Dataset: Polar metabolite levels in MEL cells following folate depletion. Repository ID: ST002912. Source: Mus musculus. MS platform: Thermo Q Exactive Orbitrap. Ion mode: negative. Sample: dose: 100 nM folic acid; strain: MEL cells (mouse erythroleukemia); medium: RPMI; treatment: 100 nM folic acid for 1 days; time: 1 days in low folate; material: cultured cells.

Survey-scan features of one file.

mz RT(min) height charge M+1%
142.051 5.81 5.7e4 - -
191.050 5.81 3.5e4 - -
91.746 5.81 2.5e4 - -
89.002 5.86 1.7e5 - -
390.050 5.86 5.7e4 - -
74.994 5.86 5.6e4 - -
270.253 5.86 5.2e4 - -
250.145 5.86 3.8e4 - -
269.140 5.86 2.8e4 - -
89.043 5.88 3.7e4 - -
261.043 5.91 5.2e4 - -
288.930 5.91 5.2e4 - -
209.990 5.91 4.6e4 - -
238.109 5.91 4.5e4 - -
152.072 5.91 3.4e4 - -
146.025 5.93 4.6e4 - -
89.005 5.93 4.1e4 - -
125.047 5.95 3.9e5 - -
88.997 5.95 2.2e5 - -
155.072 5.95 5.4e4 - -
133.087 5.95 4.4e4 - -
130.082 5.98 1.4e5 - -
334.079 5.98 6.2e4 - -
137.004 5.98 4.8e4 - -
179.057 5.98 4.2e4 - -
217.036 6.00 1.2e5 - -
89.029 6.00 1.0e5 - -
352.090 6.00 9.9e4 - -
121.032 6.00 6.1e4 - -
247.064 6.00 6.0e4 - -
143.047 6.00 5.0e4 - -
304.105 6.00 3.9e4 - -
130.092 6.02 1.3e5 - -
130.083 6.02 1.3e5 - -
130.094 6.02 5.5e4 - -
110.036 6.02 5.1e4 - -
85.005 6.02 4.1e4 - -
89.048 6.05 1.8e5 - -
233.078 6.05 8.3e4 - -
89.034 6.05 5.0e4 - -
164.979 6.05 4.9e4 - -
171.042 6.05 3.6e4 - -
130.093 6.07 1.6e5 - -
267.074 6.07 8.0e4 - -
130.138 6.07 4.4e4 - -
396.350 6.07 4.4e4 - -
216.020 6.07 3.4e4 - -
232.047 6.10 1.0e5 - -
182.989 6.10 6.1e4 - -
112.999 6.10 5.8e4 - -
132.094 6.10 4.3e4 - -
150.018 6.10 4.3e4 - -
89.047 6.12 2.0e5 - -
199.013 6.12 1.7e5 - -
91.031 6.12 4.5e4 - -
129.014 6.14 1.0e5 - -
89.015 6.14 6.8e4 - -
159.030 6.14 6.0e4 - -
89.013 6.14 4.5e4 - -
128.038 6.17 5.3e4 - -
289.056 6.17 4.5e4 - -
297.244 6.17 3.7e4 - -
119.035 6.19 3.2e5 - -
152.036 6.19 6.3e4 - -
155.023 6.19 4.5e4 - -
156.006 6.19 4.5e4 - -
354.961 6.19 3.9e4 - -
187.036 6.22 1.3e5 - -
288.987 6.22 8.1e4 - -
129.068 6.22 5.3e4 - -
115.004 6.24 2.5e5 - -
154.015 6.24 1.2e5 - -
216.015 6.24 9.1e4 - -
191.029 6.24 8.9e4 - -
325.042 6.24 4.5e4 - -
129.025 6.26 1.5e5 - -
235.035 6.26 1.5e5 - -
256.992 6.26 1.4e5 - -
156.031 6.26 1.1e5 - -
142.015 6.26 9.3e4 - -
113.025 6.26 6.0e4 - -
156.067 6.26 4.2e4 - -
88.988 6.29 2.4e5 - -
73.030 6.29 1.3e5 - -
116.983 6.29 1.3e5 - -
308.987 6.29 1.2e5 - -
146.018 6.29 8.4e4 - -
287.005 6.29 7.5e4 - -
287.022 6.29 7.1e4 - -
208.047 6.29 7.0e4 - -
257.968 6.29 6.3e4 - -
94.982 6.29 5.9e4 - -
74.994 6.29 5.3e4 - -
384.098 6.29 5.1e4 - -
272.944 6.29 3.6e4 - -
194.992 6.31 4.9e5 - -
226.013 6.31 1.8e5 - -
367.016 6.31 1.7e5 - -
149.047 6.31 7.2e4 - -
275.041 6.31 6.4e4 - -
212.018 6.31 3.9e4 - -
86.025 6.31 3.8e4 - -
165.041 6.34 4.2e5 - -
255.013 6.34 2.5e5 - -
151.002 6.34 9.3e4 - -
271.027 6.34 8.6e4 - -
144.007 6.34 8.4e4 - -
149.034 6.34 8.1e4 - -
164.057 6.34 5.3e4 - -
565.009 6.34 5.1e4 - -
118.023 6.34 5.0e4 - -
146.025 6.34 4.7e4 - -
83.014 6.36 5.3e5 - -
89.022 6.36 5.1e5 - -
385.026 6.36 3.4e5 - -
214.120 6.36 3.3e5 - -
369.009 6.36 2.7e5 1 17
290.946 6.36 1.8e5 - -
281.016 6.36 1.7e5 - -
373.023 6.36 1.5e5 - -
127.004 6.36 1.5e5 - -
133.015 6.36 1.2e5 - -
127.999 6.36 1.0e5 - -
141.020 6.36 7.5e4 - -
211.023 6.36 6.7e4 - -
316.049 6.36 6.1e4 - -
457.176 6.36 5.9e4 - -
503.197 6.36 5.9e4 - -
405.031 6.36 5.7e4 - -
396.350 6.36 5.5e4 - -
366.020 6.36 4.5e4 - -
91.745 6.36 4.3e4 - -
163.025 6.38 5.4e5 1 14
115.021 6.38 5.4e5 - -
281.052 6.38 4.2e5 - -
401.059 6.38 4.0e5 1 13
288.054 6.38 3.2e5 - -
321.047 6.38 2.3e5 - -
88.997 6.38 2.1e5 - -
213.002 6.38 1.6e5 - -
217.017 6.38 1.3e5 - -
133.032 6.38 1.3e5 - -
387.020 6.38 1.3e5 - -
275.058 6.38 1.1e5 - -
188.050 6.38 1.0e5 - -
272.039 6.38 6.2e4 - -
399.043 6.38 6.1e4 - -
154.999 6.38 6.1e4 - -
174.017 6.38 5.8e4 - -
137.025 6.38 5.3e4 - -
491.709 6.38 5.0e4 - -
137.004 6.38 4.9e4 - -
352.214 6.38 4.8e4 - -
377.055 6.38 4.5e4 - -
112.041 6.38 4.2e4 - -
255.000 6.38 3.3e4 - -
390.038 6.41 3.9e5 - -
193.024 6.41 2.2e5 - -
118.015 6.41 1.6e5 - -
365.056 6.41 1.3e5 - -
463.055 6.41 8.8e4 - -
379.017 6.41 7.7e4 - -
166.997 6.41 6.6e4 - -
381.080 6.41 6.0e4 - -
213.186 6.41 4.5e4 - -
112.990 6.41 3.9e4 - -
409.044 6.43 3.5e5 - -
306.052 6.43 2.2e5 - -
355.053 6.43 1.9e5 - -
306.065 6.43 1.3e5 - -
125.900 6.43 8.8e4 - -
153.055 6.43 8.7e4 - -
124.988 6.43 8.6e4 - -
384.031 6.43 8.3e4 - -
232.925 6.43 7.3e4 - -
298.038 6.43 5.8e4 - -
280.068 6.46 2.0e5 - -
89.047 6.46 1.8e5 - -
261.043 6.46 1.7e5 - -
382.064 6.46 1.5e5 - -
392.049 6.46 1.1e5 - -
191.011 6.46 1.0e5 - -
270.976 6.46 8.8e4 - -
408.048 6.46 8.7e4 - -
204.086 6.46 8.6e4 - -
517.212 6.46 7.9e4 - -
129.092 6.46 7.2e4 - -
124.041 6.46 6.5e4 - -
325.019 6.46 5.9e4 - -
408.061 6.46 5.6e4 - -
363.039 6.46 5.6e4 - -
173.002 6.46 5.5e4 - -
187.110 6.46 5.4e4 - -
156.005 6.46 5.3e4 - -
192.002 6.46 5.2e4 - -
89.033 6.46 5.2e4 - -
216.020 6.46 4.8e4 - -
207.013 6.46 3.8e4 - -
390.050 6.48 1.7e5 - -
481.065 6.48 1.2e5 - -
